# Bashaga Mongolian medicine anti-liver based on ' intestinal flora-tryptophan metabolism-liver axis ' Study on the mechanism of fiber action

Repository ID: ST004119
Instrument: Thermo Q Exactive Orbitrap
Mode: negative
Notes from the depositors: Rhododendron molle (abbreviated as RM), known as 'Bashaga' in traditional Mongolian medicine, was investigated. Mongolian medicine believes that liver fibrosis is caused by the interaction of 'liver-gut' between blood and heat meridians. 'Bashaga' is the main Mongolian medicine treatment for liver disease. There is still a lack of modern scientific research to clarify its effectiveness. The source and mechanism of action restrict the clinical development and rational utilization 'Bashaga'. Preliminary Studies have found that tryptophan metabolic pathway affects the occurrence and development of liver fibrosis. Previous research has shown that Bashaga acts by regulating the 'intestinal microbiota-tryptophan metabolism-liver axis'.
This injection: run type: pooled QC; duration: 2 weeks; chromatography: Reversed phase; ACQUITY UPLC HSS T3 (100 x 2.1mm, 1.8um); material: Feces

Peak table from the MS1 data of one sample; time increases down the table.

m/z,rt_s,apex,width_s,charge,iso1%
306.120,152,1.1e5,13,-,-
283.130,152,1.0e5,34,-,-
130.050,152,1.0e5,12,-,-
287.125,152,1.0e5,17,-,-
258.062,152,1.0e5,17,-,-
243.135,152,9.5e4,17,-,-
164.034,152,9.2e4,29,-,-
231.051,152,9.1e4,13,-,-
201.087,152,8.8e4,12,-,-
315.120,152,8.7e4,21,-,-
233.067,152,8.6e4,12,-,-
374.157,152,8.4e4,8,-,-
127.039,152,8.3e4,15,-,-
229.035,152,7.9e4,13,-,-
272.125,152,7.8e4,10,-,-
302.088,152,7.8e4,25,-,-
289.104,152,7.5e4,17,-,-
210.077,152,7.5e4,34,-,-
345.131,152,7.1e4,23,-,-
254.115,152,6.6e4,12,-,-
140.034,152,6.4e4,21,-,-
313.104,152,6.3e4,17,-,-
263.077,152,5.8e4,19,-,-
327.120,152,5.4e4,17,-,-
301.141,152,5.3e4,19,-,-
285.073,152,5.2e4,15,-,-
108.044,154,4.5e5,8,-,-
255.099,154,4.5e5,10,-,-
264.969,154,3.1e5,8,-,-
276.018,154,3.1e5,10,-,-
303.120,154,2.8e5,17,-,-
417.097,154,2.8e5,10,-,-
120.044,154,2.7e5,12,-,-
277.086,154,2.6e5,11,-,-
281.971,154,2.4e5,10,-,-
278.034,154,2.4e5,15,-,-
291.055,154,2.3e5,8,-,-
215.103,154,2.3e5,17,-,-
161.045,154,2.2e5,15,-,-
214.072,154,1.9e5,23,-,-
216.944,154,1.6e5,8,-,-
144.066,154,1.6e5,17,-,-
330.167,154,1.5e5,15,-,-
346.162,154,1.4e5,13,-,-
237.044,154,1.4e5,21,-,-
295.049,154,1.4e5,10,-,-
237.088,154,1.3e5,8,-,-
257.078,154,1.3e5,15,-,-
136.039,154,1.3e5,10,-,-
277.039,154,1.3e5,15,-,-
262.093,154,1.2e5,17,-,-
249.098,154,1.2e5,10,-,-
363.141,154,1.1e5,8,-,-
263.023,154,1.1e5,17,-,-
228.051,154,1.1e5,21,-,-
191.092,154,1.1e5,8,-,-
319.097,154,1.0e5,8,-,-
304.104,154,9.8e4,10,-,-
209.049,154,9.7e4,12,-,-
294.065,154,9.6e4,15,-,-
205.017,154,9.5e4,13,-,-
259.094,154,9.5e4,13,-,-
247.082,154,9.5e4,10,-,-
256.083,154,9.3e4,36,-,-
276.109,154,9.3e4,19,-,-
415.172,154,9.1e4,13,-,-
283.050,154,9.0e4,15,-,-
308.045,154,8.5e4,15,-,-
130.086,154,8.5e4,8,-,-
373.173,154,8.5e4,19,-,-
299.089,154,8.2e4,11,-,-
326.136,154,8.2e4,17,-,-
199.072,154,8.2e4,12,-,-
208.061,154,8.1e4,10,-,-
154.061,154,7.7e4,67,-,-
185.045,154,7.6e4,30,-,-
260.024,154,7.5e4,27,-,-
334.060,154,7.0e4,13,-,-
333.076,154,6.9e4,21,-,-
315.167,154,6.3e4,17,-,-
318.167,154,5.9e4,17,-,-
275.071,154,5.9e4,11,-,-
331.115,154,5.7e4,19,-,-
186.076,156,5.3e5,13,-,-
262.039,156,3.3e5,10,-,-
220.028,156,3.2e5,19,-,-
264.055,156,2.3e5,10,-,-
298.061,156,1.8e5,8,-,-
537.194,156,1.7e5,11,-,-
316.151,156,1.7e5,25,-,-
235.119,156,1.7e5,11,-,-
279.055,156,1.6e5,27,-,-
291.996,156,1.5e5,15,-,-
478.180,156,1.4e5,10,-,-
321.156,156,1.4e5,21,-,-
212.056,156,1.4e5,25,-,-
138.019,156,1.4e5,19,-,-
213.124,156,1.2e5,8,-,-
316.188,156,1.2e5,11,-,-
215.056,156,1.0e5,29,-,-
353.172,156,1.0e5,8,-,-
234.044,156,1.0e5,15,-,-
293.034,156,9.9e4,13,-,-
221.049,156,9.8e4,23,-,-
387.142,156,9.7e4,8,-,-
306.065,156,9.5e4,21,-,-
323.171,156,9.3e4,8,-,-
369.131,156,9.1e4,23,-,-
475.165,156,8.9e4,11,-,-
288.073,156,8.6e4,15,-,-
339.076,156,8.2e4,17,-,-
270.062,156,8.1e4,15,-,-
336.076,156,7.9e4,17,-,-
217.071,156,7.6e4,23,-,-
328.052,156,7.4e4,13,-,-
140.071,156,7.3e4,23,-,-
248.114,156,7.0e4,8,-,-
274.039,156,5.9e4,27,-,-
233.012,158,3.6e5,8,-,-
304.079,158,2.2e5,6,-,-
211.072,158,1.9e5,17,-,-
344.183,158,1.7e5,13,-,-
243.051,158,1.6e5,13,-,-
242.067,158,1.5e5,21,-,-
317.135,158,9.8e4,17,-,-
315.146,158,9.7e4,8,-,-
286.003,158,9.7e4,11,-,-
301.998,158,9.5e4,11,-,-
239.067,158,8.2e4,15,-,-
204.033,158,7.6e4,11,-,-
255.992,158,7.3e4,19,-,-
245.067,158,6.4e4,19,-,-
276.055,158,6.2e4,29,-,-
191.946,158,6.1e4,23,-,-
309.110,158,6.1e4,19,-,-
337.060,158,5.5e4,17,-,-
173.081,160,4.9e5,21,-,-
246.098,160,3.4e5,11,-,-
295.086,160,2.6e5,13,-,-
230.103,160,1.5e5,15,-,-
171.066,160,1.2e5,21,-,-
329.136,160,1.1e5,15,-,-
244.119,160,1.1e5,31,-,-
223.065,160,1.0e5,11,-,-
219.087,160,9.3e4,13,-,-
229.119,160,8.7e4,8,-,-
279.135,160,6.7e4,15,-,-
288.109,160,5.3e4,17,-,-
215.002,162,3.3e5,6,-,-
258.098,162,3.1e5,11,-,-
230.960,162,3.0e5,9,-,-
188.092,162,2.8e5,15,-,-
217.119,162,2.6e5,11,-,-
334.141,162,1.7e5,11,-,-
271.094,162,1.6e5,11,-,-
178.050,162,1.6e5,13,-,-
289.050,162,1.3e5,11,-,-
193.017,162,1.2e5,27,-,-
218.013,162,9.7e4,21,-,-
143.034,162,9.1e4,25,-,-
353.136,162,8.6e4,15,-,-
213.957,162,8.4e4,19,-,-
315.084,162,6.4e4,8,-,-
345.178,162,4.8e4,11,-,-
187.108,164,5.1e5,11,-,-
231.135,164,4.1e5,11,-,-
201.124,164,3.7e5,11,-,-
253.119,164,3.6e5,11,-,-
173.045,164,2.9e5,19,-,-
258.146,164,2.8e5,13,-,-
244.130,164,2.5e5,11,-,-
269.115,164,2.3e5,11,-,-
307.176,164,1.9e5,13,-,-
299.125,164,1.9e5,11,-,-
150.055,164,1.7e5,19,-,-
251.060,164,1.5e5,23,-,-
321.966,164,1.5e5,9,-,-
226.072,164,1.4e5,21,-,-
230.013,164,1.3e5,13,-,-
229.083,164,9.9e4,25,-,-
312.120,164,9.5e4,13,-,-
213.088,164,8.7e4,21,-,-
312.193,164,8.2e4,9,-,-
205.108,164,8.1e4,11,-,-
297.109,164,8.0e4,25,-,-
309.065,164,7.0e4,21,-,-
341.136,164,7.0e4,9,-,-
255.054,164,6.7e4,17,-,-
375.076,164,6.0e4,13,-,-
273.055,164,5.4e4,11,-,-
408.178,164,5.1e4,11,-,-
356.183,164,4.3e4,19,-,-
227.140,167,5.2e5,11,-,-
231.087,167,5.2e5,19,1,12
305.161,167,4.8e5,17,1,19
368.099,167,4.1e5,11,-,-
275.114,167,3.8e5,15,-,-
273.135,167,3.3e5,11,-,-
245.012,167,3.0e5,9,-,-
299.081,167,2.5e5,13,-,-
